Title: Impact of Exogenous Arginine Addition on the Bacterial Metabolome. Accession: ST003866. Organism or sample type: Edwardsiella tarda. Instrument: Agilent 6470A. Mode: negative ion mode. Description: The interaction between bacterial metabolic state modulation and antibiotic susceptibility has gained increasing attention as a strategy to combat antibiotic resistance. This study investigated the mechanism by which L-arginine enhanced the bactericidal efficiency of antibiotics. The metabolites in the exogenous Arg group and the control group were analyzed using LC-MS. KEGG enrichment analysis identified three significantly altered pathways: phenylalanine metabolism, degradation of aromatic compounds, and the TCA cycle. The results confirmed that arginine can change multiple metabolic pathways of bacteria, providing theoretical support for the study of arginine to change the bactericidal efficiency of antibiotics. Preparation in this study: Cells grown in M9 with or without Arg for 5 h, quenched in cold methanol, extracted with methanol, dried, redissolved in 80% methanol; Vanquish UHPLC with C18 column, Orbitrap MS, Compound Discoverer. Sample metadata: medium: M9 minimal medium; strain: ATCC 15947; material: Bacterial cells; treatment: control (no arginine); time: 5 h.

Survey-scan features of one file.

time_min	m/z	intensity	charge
9.11	595.2996	1.6e6	-
9.11	649.2755	1.5e6	-
9.11	105.5631	1.5e6	-
9.11	601.2554	9.3e5	-
9.11	976.4912	8.4e5	-
9.11	156.5865	7.7e5	-
9.11	117.9350	7.0e5	-
9.12	422.0803	5.4e6	1
9.12	418.6582	5.0e6	-
9.12	117.9272	4.2e6	-
9.12	409.2262	1.2e6	-
9.12	626.0400	1.2e6	-
9.12	210.8703	6.7e5	-
9.12	557.2099	5.4e6	1
9.12	865.4627	5.0e6	1
9.12	105.5619	3.4e6	-
9.12	1048.5758	3.3e6	1
9.12	506.2137	2.8e6	-
9.12	422.4093	2.4e6	-
9.12	420.6668	2.0e6	-
9.12	544.2670	1.7e6	-
9.12	546.2828	1.6e6	-
9.12	423.6233	1.6e6	-
9.12	813.4380	1.5e6	-
9.13	517.3030	3.3e6	-
9.13	579.3053	2.7e6	-
9.13	253.2954	2.5e6	-
9.13	629.3569	1.8e6	-
9.13	479.1939	1.5e6	-
9.13	494.2883	1.4e6	-
9.13	253.2369	1.4e6	-
9.13	395.3693	1.4e6	-
9.13	418.8690	1.3e6	-
9.13	694.3183	1.3e6	-
9.13	1079.6170	1.2e6	-
9.13	1026.5889	7.9e5	-
9.13	122.3057	7.7e5	-
9.13	311.1684	7.3e5	-
9.14	422.4007	5.0e6	-
9.14	566.3093	3.9e6	1
9.14	564.3306	2.4e6	-
9.14	453.4606	1.6e6	-
9.14	381.2034	1.4e6	-
9.14	109.0869	1.3e6	-
9.14	105.8101	1.1e6	-
9.14	512.7884	1.1e6	-
9.14	129.9744	1.0e6	-
9.14	198.9308	8.7e5	-
9.14	105.8121	8.2e5	-
9.14	356.1848	8.0e5	-
9.14	535.3155	7.8e5	-
9.14	933.4473	7.1e5	-
9.14	149.0803	6.8e5	-
9.15	248.9599	5.0e6	-
9.15	552.2018	4.1e6	1
9.15	449.4202	3.9e6	-
9.15	896.5056	3.8e6	1
9.15	423.2139	3.7e6	-
9.15	113.0719	3.6e6	-
9.15	424.8435	3.1e6	-
9.15	419.6589	2.8e6	-
9.15	144.9221	2.5e6	-
9.15	113.3202	2.2e6	-
9.15	848.5058	2.1e6	1
9.15	625.1990	2.1e6	-
9.15	133.9222	1.8e6	-
9.15	609.3160	1.6e6	-
9.15	252.0173	1.5e6	-
9.15	254.4256	1.3e6	-
9.15	126.0295	9.4e5	-
9.15	242.9428	8.5e5	-
9.15	537.2539	8.5e5	-
9.15	839.4455	8.4e5	-
9.15	116.9040	5.4e5	-
9.16	588.2539	2.6e6	-
9.16	113.3227	1.1e6	-
9.16	656.2403	1.1e6	-
9.16	128.9582	7.3e5	-
9.16	115.8960	6.0e5	-
9.17	174.9549	3.4e6	-
9.17	463.2078	3.1e6	-
9.17	180.9719	3.0e6	-
9.17	422.0884	2.2e6	-
9.17	130.9163	6.0e5	-
9.18	421.3077	5.5e6	-
9.18	577.3253	4.3e6	-
9.18	640.3459	2.5e6	-
9.18	551.3088	2.4e6	-
9.18	939.5462	1.6e6	-
9.18	512.2874	1.6e6	-
9.18	271.2273	9.8e5	-
9.18	1011.5688	7.5e5	-
9.18	436.2542	1.4e6	-
9.18	1025.5862	1.3e6	-
9.18	676.2864	1.2e6	-
9.18	515.2883	9.9e5	-
9.18	588.8971	9.9e5	-
9.18	121.0281	8.8e5	-
9.19	326.1869	2.3e6	-
9.19	520.9090	1.6e6	-
9.19	117.9236	6.2e5	-
9.20	600.2533	3.6e6	1
9.20	253.2244	3.0e6	-
9.20	549.2552	1.4e6	-
9.20	522.2355	1.3e6	-
9.20	310.9299	8.0e5	-
9.20	495.2719	7.5e5	-
9.20	110.6287	7.2e5	-
9.21	951.5456	5.5e6	1
9.21	110.4938	2.7e6	-
9.21	421.0996	9.3e5	-
9.22	860.5058	4.2e6	1
9.22	1019.5338	8.6e5	-
9.23	566.2037	4.3e6	-
9.24	529.3015	5.0e6	1
9.24	462.2963	4.4e6	-
9.24	584.3182	3.0e6	-
9.24	466.4678	2.1e6	-
9.25	465.3418	3.2e6	-
9.25	103.3970	5.2e6	-
9.25	232.6419	1.7e6	-
9.25	232.3983	1.7e6	-
9.25	159.3886	1.2e6	-
9.25	103.5086	1.1e6	-
9.25	140.0105	9.0e5	-
9.26	612.3276	4.0e6	-
9.26	562.2071	2.1e6	-
9.26	463.6225	3.5e6	2
9.26	232.3908	3.2e6	-
9.26	116.5705	2.5e6	-
9.26	464.9267	2.4e6	-
9.26	930.0921	1.6e6	-
9.28	506.2849	5.0e6	-
9.28	550.3142	2.4e6	-
9.28	116.5732	1.1e6	-
9.28	232.6480	8.6e5	-
9.29	461.5422	2.2e6	-
9.30	469.2557	2.3e6	-
9.30	116.0751	1.9e6	-
9.30	116.3247	1.9e6	-
9.30	464.3711	3.4e6	-
9.30	894.5723	1.4e6	-
9.31	110.4941	3.0e6	-
9.32	522.1622	4.3e6	1
9.32	1351.8073	2.4e6	1
9.32	534.3186	2.2e6	-
9.32	134.8932	2.1e6	-
9.32	116.0764	1.5e6	-
9.32	579.3047	1.0e6	-
9.33	908.5049	3.8e6	1
9.33	569.3355	1.9e6	-
9.33	224.8241	1.7e6	-
9.33	1382.8469	1.0e6	-
9.34	564.3300	4.1e6	1
9.34	453.2988	3.1e6	-
9.34	629.3561	2.8e6	-
9.34	939.5465	2.1e6	1
9.34	817.4640	1.8e6	1
9.34	424.8440	1.5e6	-
9.34	113.0739	1.5e6	-
9.34	578.2187	1.5e6	-
9.34	1339.8076	1.3e6	-
9.34	564.2937	1.2e6	-
9.34	549.2543	1.2e6	-
9.34	253.1402	1.1e6	-
9.34	418.8701	1.0e6	-
9.34	132.9470	7.3e5	-
9.34	115.8955	7.3e5	-
9.34	134.9204	6.4e5	-
9.34	114.5559	6.0e5	-
9.35	119.5731	2.6e6	-
9.35	105.5619	2.4e6	-
9.35	819.4854	2.0e6	1
9.35	506.2137	1.5e6	-
9.35	119.5758	1.4e6	-
9.35	119.8241	7.9e5	-
9.35	105.8120	7.4e5	-
9.35	897.1513	7.2e5	-
9.35	113.5708	6.1e5	-
9.36	167.0102	3.5e6	-
9.36	455.1665	3.5e6	-
9.36	449.4167	3.3e6	-
9.36	851.5297	2.8e6	1
9.36	109.0867	1.9e6	-
9.36	494.2870	1.7e6	-
9.36	419.6550	1.5e6	-
9.36	478.0924	1.4e6	-
9.36	1327.8062	1.0e6	-
9.36	895.1540	9.5e5	-
9.36	893.1550	7.3e5	-
9.37	113.3202	3.4e6	-
9.37	113.3227	1.4e6	-
9.37	105.5631	1.2e6	-
9.37	882.5729	1.2e6	-
9.37	130.9704	8.5e5	-
9.37	475.2909	3.8e6	1
9.37	422.2811	2.5e6	-
9.37	480.2717	1.8e6	-
9.37	462.2615	1.7e6	-
9.37	927.5461	1.2e6	-
9.37	165.0396	9.6e5	-
9.37	279.2320	7.5e5	-
9.38	117.9272	4.8e6	-
9.38	896.5058	2.8e6	1
9.38	253.2232	2.3e6	-
9.38	656.2401	1.6e6	-
9.38	455.1705	1.5e6	-
9.38	117.9349	1.1e6	-
9.38	848.5053	1.0e6	-
9.38	253.1454	8.6e5	-
9.38	130.9162	6.8e5	-
9.38	957.7637	6.0e5	-
9.38	1026.5884	5.9e5	-
9.38	109.2055	5.7e5	-
9.39	640.3458	3.2e6	1
9.39	588.2536	3.2e6	1
9.39	467.2988	2.8e6	-
9.39	105.8100	9.9e5	-
9.39	510.2847	7.9e5	-
9.39	105.2898	6.3e5	-
9.39	309.2422	5.8e5	-
9.40	453.1993	1.0e6	-
9.41	421.1643	4.6e6	-
9.41	865.4626	3.0e6	1
9.41	421.3166	2.4e6	-
9.41	374.2897	1.7e6	-
9.41	408.2244	6.3e5	-
9.41	117.9236	5.5e5	-
9.41	506.2881	5.0e6	1
9.41	421.1549	1.9e6	-
9.41	420.6653	1.6e6	-
9.41	479.1948	1.2e6	-
9.41	493.2555	1.0e6	-
9.42	625.1987	4.0e6	-
9.42	491.2277	3.1e6	-
9.42	100.9246	6.7e5	-
9.43	421.1736	4.1e6	-
9.43	198.9306	1.5e6	-
9.43	421.3273	1.0e6	-
9.44	422.0711	2.3e6	-
9.44	551.1939	7.2e5	-
9.44	693.1862	1.5e6	-
9.44	482.9568	1.3e6	-
9.44	484.9521	1.2e6	-
9.44	421.1269	1.1e6	-
9.44	571.3509	1.1e6	-
9.44	122.3056	8.6e5	-
9.44	669.3383	8.5e5	1
9.44	504.8732	8.4e5	-
9.44	619.1820	7.0e5	-
9.44	761.1731	6.5e5	-
9.45	407.2191	3.0e6	-
9.45	463.2073	2.5e6	-
9.45	656.8848	9.7e5	-
9.45	610.3357	9.7e5	-
9.45	613.3619	9.2e5	-
9.45	668.2403	9.1e5	-
9.45	492.2316	8.5e5	-
9.45	518.2500	6.4e5	-
9.46	117.9272	4.1e6	-
9.46	518.9135	2.4e6	-
9.46	516.9166	2.3e6	-
9.46	544.2679	2.3e6	1
9.46	626.2013	1.1e6	-
9.46	269.2483	6.7e5	-
9.46	113.0063	6.6e5	-
9.46	604.8619	5.9e5	-
9.46	114.9885	5.4e5	-
9.47	242.9429	2.3e6	-
9.47	158.9773	1.5e6	-
9.47	102.9554	7.7e5	-
9.48	534.2845	1.8e6	1
9.48	115.9220	8.1e5	-
9.48	522.9080	8.0e5	-
9.48	587.3472	6.1e5	-
9.49	421.4072	2.4e6	-
9.49	310.9301	1.5e6	-
9.49	178.9621	1.0e6	-
9.49	160.9755	8.5e5	-
9.49	130.9150	7.3e5	-
9.49	496.2330	6.0e5	-
9.50	472.9089	9.8e5	-
9.50	223.0276	8.6e5	-
9.50	294.9528	6.1e5	-
9.50	317.9506	5.7e5	-
9.50	520.3019	5.5e5	-
9.51	423.8292	2.7e6	-
9.51	190.9273	1.5e6	-
9.51	490.2934	1.1e6	-
9.51	464.3158	1.1e6	-
9.51	132.8664	6.9e5	-
9.52	129.9744	2.3e6	-
9.52	578.3459	1.2e6	1
9.53	295.1883	4.7e6	1
9.53	241.2166	2.6e6	1
9.53	676.2866	2.6e6	1
9.53	421.0658	1.8e6	-
9.53	552.8755	1.6e6	1
9.53	271.2275	1.2e6	-
9.53	489.2765	1.1e6	-
9.53	422.4013	1.1e6	-
9.53	508.8668	8.0e5	-
9.53	363.1761	6.1e5	-
9.53	157.0106	5.6e5	-
9.54	389.2094	2.7e6	1
9.54	647.2157	1.8e6	1
9.54	514.9201	9.1e5	-
9.54	470.9121	7.8e5	-
9.54	431.1627	6.6e5	-
9.54	579.1918	6.2e5	-
9.55	464.2962	2.3e6	-
9.55	422.2653	1.7e6	-
9.55	495.4615	9.9e5	-
9.55	355.2479	6.8e5	-
9.55	638.8222	6.5e5	-
9.55	586.8364	6.0e5	-
9.56	550.8784	1.4e6	-
9.56	943.5801	8.8e5	1
9.56	902.5433	5.9e5	-
9.56	614.2687	3.1e6	1
9.56	119.5762	2.5e6	-
9.56	957.5967	2.0e6	1
9.56	682.2564	1.8e6	1
9.56	578.2186	1.5e6	1
9.56	119.8242	1.3e6	-
9.56	974.5747	1.1e6	1
9.56	750.2436	7.5e5	-
9.56	102.9306	7.0e5	-
9.56	306.9184	6.1e5	-
9.56	621.3299	5.6e5	-
9.57	479.3166	2.2e6	-
9.57	446.9048	9.7e5	-
9.57	298.9424	8.0e5	-
9.58	478.0888	1.2e6	-
9.58	724.8724	6.6e5	-
9.58	249.9633	6.2e5	-
9.58	668.4739	5.8e5	-
9.59	226.9652	1.2e6	-
9.59	378.9183	1.2e6	-
9.59	506.8687	1.0e6	-
9.59	556.8691	6.6e5	-
9.59	113.0070	5.7e5	-
9.60	583.2866	1.2e6	1
9.60	624.3161	1.1e6	-
9.60	387.2749	6.4e5	-
9.60	115.8973	5.6e5	-
9.60	130.9164	5.6e5	-
9.61	619.3002	3.0e6	1
9.61	433.2357	2.7e6	1
9.61	507.2712	2.4e6	1
9.61	482.2892	1.3e6	-
9.61	477.2234	1.2e6	-
9.61	574.2751	1.0e6	-
9.61	465.2630	9.6e5	-
9.62	123.8210	5.2e6	-
9.62	279.2324	3.1e6	1
9.62	255.2321	2.4e6	-
9.62	917.5169	2.3e6	1
9.62	631.2470	2.3e6	-
9.62	606.3044	1.2e6	-
9.63	337.2044	5.4e6	1
9.63	421.2510	5.0e6	-
9.63	578.3086	4.4e6	1
9.63	558.2826	4.3e6	-
9.63	463.2463	4.2e6	-
9.63	576.2930	3.7e6	-
9.63	144.9221	3.6e6	-
9.63	592.3250	3.4e6	-
9.63	124.0688	3.2e6	-
9.63	991.5559	3.0e6	-
9.63	480.2733	2.8e6	-
9.63	564.2926	2.5e6	-
9.63	608.3211	2.3e6	1
9.63	845.4938	2.2e6	-
9.63	123.8227	2.0e6	-
9.63	115.9531	2.0e6	-
9.63	267.1572	2.0e6	-
9.63	550.2788	1.7e6	-
9.63	120.8180	1.6e6	-
9.63	124.0718	1.6e6	-
9.63	123.0705	7.8e5	-
9.64	953.5132	3.3e6	1
9.64	919.5318	3.0e6	1
9.64	498.5898	2.1e6	-
9.64	595.1981	1.3e6	-
9.64	888.5375	1.1e6	-
9.64	126.0295	1.0e6	-
9.64	942.5480	1.0e6	-
9.64	120.8204	1.0e6	-
9.65	495.0602	4.4e6	-
9.65	478.2560	4.0e6	-
9.65	491.9919	2.7e6	-
9.65	224.8297	1.9e6	-
9.65	883.5116	1.8e6	-
9.65	123.0682	8.9e5	-
9.66	267.2467	5.1e6	-
9.66	267.3119	4.7e6	-
9.66	928.5333	3.1e6	1
9.66	224.8254	2.5e6	-
9.66	649.2762	1.4e6	-
